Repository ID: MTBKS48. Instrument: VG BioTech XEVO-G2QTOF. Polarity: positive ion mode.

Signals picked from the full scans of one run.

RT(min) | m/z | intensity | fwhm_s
6.12 | 201.049 | 3.5e3 | 4
6.37 | 349.238 | 5.1e3 | 3
6.54 | 349.238 | 3.5e3 | 4
6.54 | 367.248 | 2.0e3 | 3
6.57 | 490.257 | 2.1e3 | 3
6.61 | 532.305 | 9.2e3 | 3
6.62 | 291.196 | 1.7e3 | 4
6.69 | 378.301 | 4.0e3 | 4
6.80 | 351.254 | 2.5e3 | 4
6.84 | 293.212 | 1.2e3 | 3
6.86 | 181.123 | 5.8e3 | 3
6.90 | 321.207 | 1.5e3 | 3
6.91 | 339.217 | 1.2e3 | 3
6.91 | 349.238 | 1.7e3 | 3
6.96 | 351.253 | 1.7e3 | 3
7.04 | 380.316 | 2.3e3 | 4
7.05 | 349.240 | 1.2e3 | 2
7.06 | 181.123 | 5.0e3 | 4
7.06 | 163.112 | 1.2e3 | 2
7.11 | 291.196 | 3.0e3 | 4
7.18 | 223.064 | 1.3e3 | 3
7.23 | 225.196 | 1.3e3 | 3
7.26 | 111.021 | 1.4e3 | 1
7.30 | 242.285 | 1.4e3 | 3
7.40 | 277.180 | 1.6e3 | 3
7.51 | 291.196 | 5.1e3 | 5
7.55 | 534.317 | 2.2e3 | 4
7.57 | 534.324 | 1.6e3 | 1
7.63 | 149.023 | 1.3e3 | 3
7.64 | 265.181 | 4.5e3 | 4
7.64 | 247.169 | 2.2e3 | 3
7.66 | 247.170 | 1.5e3 | 2
7.74 | 490.293 | 2.1e3 | 4
7.90 | 490.292 | 2.5e3 | 4
7.96 | 349.237 | 1.8e3 | 4
8.06 | 349.235 | 1.3e3 | 1
8.06 | 275.200 | 1.4e3 | 3
8.09 | 349.236 | 2.6e3 | 4
8.17 | 249.185 | 1.2e3 | 4
8.20 | 111.020 | 1.4e3 | 24
